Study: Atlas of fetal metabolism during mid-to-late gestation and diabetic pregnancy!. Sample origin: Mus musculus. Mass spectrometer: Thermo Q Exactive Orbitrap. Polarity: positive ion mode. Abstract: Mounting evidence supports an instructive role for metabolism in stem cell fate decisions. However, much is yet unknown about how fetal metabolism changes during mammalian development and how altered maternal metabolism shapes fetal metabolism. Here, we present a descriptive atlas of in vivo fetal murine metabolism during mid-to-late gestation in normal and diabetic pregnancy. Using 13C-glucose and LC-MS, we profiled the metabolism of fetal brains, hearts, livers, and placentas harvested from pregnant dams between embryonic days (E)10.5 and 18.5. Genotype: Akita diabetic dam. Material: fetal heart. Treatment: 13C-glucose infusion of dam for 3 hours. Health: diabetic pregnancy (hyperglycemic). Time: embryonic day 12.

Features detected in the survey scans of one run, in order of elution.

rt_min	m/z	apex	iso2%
4.02	212.109	2.5e4	-
4.02	365.207	2.5e4	-
4.02	190.086	2.4e4	-
4.02	288.092	2.3e4	-
4.08	377.174	2.6e5	-
4.08	114.055	1.4e5	-
4.08	294.155	1.4e5	15
4.08	150.076	1.1e5	-
4.08	270.155	7.6e4	-
4.08	149.081	6.7e4	-
4.08	210.050	5.7e4	-
4.08	300.175	5.4e4	-
4.08	404.218	5.3e4	-
4.08	149.060	5.1e4	-
4.08	141.066	5.0e4	-
4.08	103.055	4.9e4	-
4.08	331.165	3.9e4	-
4.08	152.038	3.2e4	-
4.08	329.084	3.1e4	-
4.08	276.144	3.0e4	-
4.08	345.111	2.8e4	-
4.08	131.070	2.7e4	-
4.08	181.053	2.6e4	-
4.08	118.066	2.5e4	-
4.08	462.190	2.5e4	-
4.08	171.138	2.4e4	-
4.08	450.190	2.3e4	-
4.08	134.072	2.0e4	-
4.08	434.334	1.4e4	-
4.13	160.097	1.9e5	-
4.13	216.123	1.4e5	-
4.13	192.087	9.4e4	-
4.13	302.160	9.4e4	-
4.13	166.081	8.5e4	-
4.13	166.029	8.2e4	-
4.13	265.139	7.9e4	-
4.13	328.177	6.9e4	-
4.13	257.149	5.4e4	-
4.13	400.161	5.4e4	-
4.13	333.133	5.1e4	-
4.13	227.139	4.5e4	-
4.13	166.077	3.6e4	-
4.13	406.134	3.4e4	-
4.13	445.222	2.9e4	-
4.13	137.038	2.7e4	-
4.13	476.230	2.7e4	-
4.13	505.233	2.5e4	-
4.13	322.102	2.3e4	-
4.13	167.033	2.2e4	-
4.13	241.128	2.2e4	-
4.13	336.193	1.9e4	-
4.13	402.140	1.8e4	-
4.13	183.077	1.7e4	-
4.13	156.066	1.7e4	-
4.13	244.064	1.7e4	-
4.18	446.219	1.0e5	-
4.18	205.047	6.4e4	-
4.18	297.171	5.7e4	-
4.18	202.015	3.0e4	-
4.18	137.124	2.5e4	-
4.18	154.050	2.5e4	-
4.18	356.155	2.3e4	-
4.18	413.102	1.6e4	-
4.24	298.167	2.7e5	-
4.24	159.063	2.7e5	-
4.24	281.140	2.6e5	-
4.24	258.081	1.4e5	-
4.24	101.060	1.3e5	-
4.24	303.122	8.7e4	-
4.24	254.140	7.2e4	-
4.24	384.203	5.9e4	-
4.24	280.144	5.8e4	-
4.24	311.151	2.9e4	-
4.24	71.050	2.5e4	-
4.24	115.059	2.3e4	-
4.24	263.110	2.3e4	-
4.24	263.036	1.9e4	-
4.24	156.029	1.8e4	-
4.24	183.042	1.5e4	-
4.24	383.206	1.5e4	-
4.29	302.125	1.9e5	-
4.29	252.125	9.0e4	-
4.29	129.103	4.8e4	-
4.29	137.076	4.3e4	-
4.29	83.050	4.2e4	-
4.29	166.050	3.7e4	-
4.29	255.135	3.0e4	-
4.29	180.069	2.8e4	-
4.29	137.061	2.7e4	-
4.29	330.060	2.4e4	-
4.29	161.100	1.7e4	-
4.29	207.080	1.4e4	-
4.34	212.085	8.6e4	-
4.34	137.098	6.1e4	-
4.34	251.128	2.6e4	-
4.34	201.123	2.1e4	-
4.39	268.175	2.3e5	-
4.39	164.038	1.7e5	-
4.39	174.076	1.5e5	-
4.39	240.109	1.4e5	-
4.39	412.235	1.3e5	-
4.39	132.096	1.1e5	-
4.39	120.102	7.0e4	-
4.39	85.028	7.0e4	-
4.39	132.142	6.4e4	-
4.39	382.200	6.3e4	-
4.39	212.059	5.9e4	-
4.39	372.149	4.2e4	-
4.39	350.144	3.7e4	-
4.39	307.151	3.2e4	-
4.39	138.043	3.1e4	-
4.39	212.055	2.4e4	-
4.39	212.078	2.3e4	-
4.39	442.245	2.1e4	-
4.39	293.134	2.1e4	-
4.39	144.121	1.8e4	-
4.45	159.028	1.8e5	-
4.45	117.139	1.5e5	-
4.45	205.121	1.5e5	-
4.45	200.176	1.0e5	-
4.45	573.173	5.3e4	-
4.45	132.081	5.1e4	-
4.45	173.129	3.7e4	-
4.45	411.238	3.4e4	-
4.45	210.079	3.0e4	-
4.45	311.127	2.6e4	-
4.45	339.621	2.2e4	-
4.45	212.116	2.0e4	-
4.45	256.097	2.0e4	-
4.50	197.113	2.7e5	-
4.50	204.047	1.8e5	-
4.50	132.084	1.7e5	-
4.50	193.095	1.4e5	-
4.50	134.106	9.1e4	-
4.50	192.065	8.5e4	-
4.50	178.061	6.9e4	-
4.50	175.002	6.3e4	-
4.50	132.113	5.9e4	-
4.50	206.139	3.3e4	-
4.50	361.139	2.1e4	-
4.50	74.097	1.8e4	-
4.50	112.076	1.6e4	-
4.50	370.115	1.6e4	-
4.50	476.206	1.5e4	-
4.50	141.113	1.5e4	-
4.55	132.097	1.9e5	-
4.55	221.092	1.2e5	-
4.55	204.100	1.2e5	-
4.55	204.107	1.1e5	-
4.55	76.076	9.9e4	-
4.55	204.355	5.2e4	-
4.55	133.108	4.5e4	-
4.55	132.124	4.4e4	-
4.55	413.373	4.2e4	-
4.55	176.066	3.8e4	-
4.55	127.123	3.6e4	-
4.55	217.068	3.4e4	-
4.55	345.130	3.3e4	-
4.55	136.076	3.0e4	-
4.55	204.070	2.9e4	-
4.55	251.054	2.2e4	-
4.55	183.186	2.2e4	-
4.55	387.154	2.1e4	-
4.55	274.176	1.9e4	-
4.55	144.082	1.7e4	-
4.61	204.110	1.9e5	-
4.61	132.107	1.6e5	-
4.61	204.143	1.5e5	-
4.61	342.311	1.2e5	-
4.61	231.074	1.1e5	-
4.61	132.106	1.0e5	-
4.61	168.077	7.2e4	-
4.61	203.890	5.5e4	-
4.61	420.180	5.5e4	-
4.61	146.980	5.3e4	-
4.61	201.196	3.8e4	-
4.61	253.129	2.6e4	-
4.61	100.112	2.5e4	-
4.61	325.143	2.1e4	-
4.61	267.134	2.0e4	-
4.66	132.120	1.8e5	-
4.66	85.028	1.7e5	-
4.66	145.050	8.6e4	-
4.66	239.106	8.2e4	-
4.66	186.160	6.7e4	-
4.66	132.109	5.8e4	-
4.66	206.140	4.6e4	-
4.66	102.067	4.1e4	-
4.66	101.071	3.9e4	-
4.66	164.083	3.5e4	-
4.66	122.069	3.2e4	-
4.66	307.093	3.0e4	-
4.66	618.392	2.9e4	-
4.66	370.201	2.9e4	-
4.66	231.108	2.5e4	-
4.66	132.223	2.3e4	-
4.66	194.098	1.7e4	-
4.66	197.078	1.7e4	-
4.66	175.999	1.6e4	-
4.71	130.050	2.2e5	-
